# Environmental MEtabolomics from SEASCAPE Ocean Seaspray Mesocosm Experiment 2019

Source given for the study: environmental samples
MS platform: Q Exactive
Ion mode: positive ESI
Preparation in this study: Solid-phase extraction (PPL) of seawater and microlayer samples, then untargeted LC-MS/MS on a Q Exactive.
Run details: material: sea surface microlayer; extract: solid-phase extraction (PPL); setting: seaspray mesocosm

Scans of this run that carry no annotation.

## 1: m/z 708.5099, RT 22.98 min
61.893 2
76.911 2
86.881 2
112.875 2
154.105 2
267.783 2
327.075 3
329.085 4
383.140 6
439.202 33
495.265 100
551.326 19
563.061 2
563.918 2
596.809 4

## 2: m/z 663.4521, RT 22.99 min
57.069 1
307.107 1
327.077 4
343.131 8
363.169 2
383.140 26
439.202 72
495.264 100
551.327 5

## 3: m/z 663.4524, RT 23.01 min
57.069 1
147.116 1
307.108 2
327.078 5
343.130 11
383.140 26
439.202 80
495.265 100
551.328 8
604.284 1

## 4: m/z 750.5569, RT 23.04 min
63.884 3
64.003 3
71.085 12
76.002 3
85.100 11
122.146 3
223.140 3
291.356 3
323.948 3
327.078 100
331.167 3
392.089 3
453.218 89
477.373 3
524.673 3
579.277 4
579.359 42
705.487 4

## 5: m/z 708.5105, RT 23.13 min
77.972 4
94.080 3
200.914 3
204.943 3
230.100 3
265.768 3
292.101 3
298.739 3
383.141 6
387.345 3
428.339 3
432.152 3
439.202 38
493.248 3
495.265 100
531.773 3
549.970 3
551.326 18
596.253 3
619.509 3
642.685 3
667.885 3

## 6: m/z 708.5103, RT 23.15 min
99.999 3
122.872 3
149.850 4
149.988 3
275.119 3
308.155 3
328.795 4
329.081 7
358.065 5
361.391 4
362.036 4
383.138 8
439.202 26
449.339 4
495.265 100
514.430 4
517.350 4
546.655 4
551.323 19
578.977 3
614.457 4

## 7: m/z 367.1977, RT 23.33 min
70.053 3
124.937 20
128.065 3
142.948 19
182.135 4
194.810 4
236.286 4
255.073 42
264.725 3
290.889 3
367.199 100

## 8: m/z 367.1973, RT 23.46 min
89.989 3
112.989 3
119.116 3
124.937 17
142.947 10
152.017 3
202.780 3
221.263 3
242.103 3
255.073 32
273.309 3
285.048 3
364.404 3
367.199 100

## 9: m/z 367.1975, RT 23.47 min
50.068 2
55.932 3
124.937 20
139.177 3
142.947 16
169.991 3
181.790 3
219.839 3
255.072 39
275.068 3
367.198 100

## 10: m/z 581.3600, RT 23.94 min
70.093 5
71.085 22
85.100 9
100.114 5
104.870 5
110.049 6
308.743 5
327.077 48
328.080 100
329.083 67
454.219 6
455.222 10
490.800 6

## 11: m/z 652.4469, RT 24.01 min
71.093 4
74.096 14
83.998 4
93.889 3
139.107 3
206.182 4
290.775 4
327.077 3
360.884 4
366.847 4
383.142 14
432.201 4
439.202 55
476.295 3
495.265 100
551.323 9

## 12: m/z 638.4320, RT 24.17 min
69.975 4
71.085 9
81.073 5
90.086 5
93.925 5
105.929 5
109.058 4
123.860 4
131.845 5
145.840 5
173.158 4
207.024 4
231.840 4
231.908 5
311.295 5
327.077 100
385.434 4
453.218 25
467.231 23
593.374 10
622.790 5
625.230 4
629.300 4

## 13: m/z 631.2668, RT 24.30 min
51.009 2
52.943 2
81.044 2
85.079 2
142.938 13
159.822 3
201.898 2
249.985 2
304.215 2
310.111 2
311.125 23
320.224 2
324.281 2
327.384 2
343.130 100
361.143 4
376.764 2
384.158 5
520.077 2

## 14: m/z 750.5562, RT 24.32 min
63.962 6
64.915 6
71.085 13
85.100 14
91.879 6
151.805 6
188.884 6
199.821 6
207.029 6
222.933 7
279.347 6
317.669 6
327.077 100
330.951 7
373.977 8
453.218 75
536.123 6
536.725 7
567.385 7
579.355 32
604.932 7
655.196 6

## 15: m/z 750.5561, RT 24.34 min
71.085 11
73.982 5
76.884 6
85.101 6
176.158 6
187.908 6
259.225 6
309.674 6
327.044 5
327.077 100
340.064 6
416.346 6
453.219 81
566.920 6
579.357 29
651.443 7
652.783 6
705.497 9
726.064 9

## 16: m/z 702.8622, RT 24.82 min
90.976 33
158.964 72
226.951 100

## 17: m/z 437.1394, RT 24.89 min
116.972 14
189.020 8
190.016 10
191.036 39
193.015 19
203.036 8
205.017 7
205.051 22
207.031 25
208.040 11
217.053 16
218.060 37
219.067 78
231.068 34
232.075 100
233.083 78
235.062 11
245.084 9
246.091 64
247.099 14
249.077 12
273.115 21
274.122 24
286.990 10
297.010 9
299.024 12
311.025 21
313.040 11
325.039 10
326.048 8
334.167 36
353.071 11
409.118 19
414.124 26
432.134 54
437.140 13

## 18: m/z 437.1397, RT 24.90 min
116.972 9
190.015 11
191.036 29
193.015 18
205.052 19
207.031 22
208.040 7
211.025 6
217.052 17
218.060 40
219.067 89
231.068 34
232.075 100
233.083 65
235.062 11
245.083 13
246.091 46
247.099 11
249.078 7
273.115 18
274.123 23
286.990 8
297.010 7
299.023 10
311.024 22
312.032 8
313.039 9
315.017 6
325.038 7
326.047 8
334.166 26
353.072 9
409.117 19
414.123 22
432.134 48
437.139 10

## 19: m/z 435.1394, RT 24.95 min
91.054 8
131.085 3
174.785 2
178.979 2
181.071 2
200.165 2
209.024 2
229.029 2
267.083 6
269.097 5
270.107 2
285.093 5
288.980 2
298.927 3
302.957 2
335.020 2
338.103 2
349.052 3
350.145 2
351.071 6
353.087 3
365.069 4
367.067 12
369.081 35
379.086 5
384.097 2
387.095 7
389.107 39
390.081 2
392.094 5
394.112 4
405.100 2
407.118 100
412.124 34
430.133 21
435.142 6

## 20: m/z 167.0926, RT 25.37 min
59.989 3
70.010 3
77.083 3
79.054 17
81.070 3
94.030 3
107.085 5
109.064 3
121.064 4
122.071 51
125.059 4
125.082 100
139.097 36
140.081 6
149.023 14
149.096 6
150.018 3
150.066 6
167.094 85
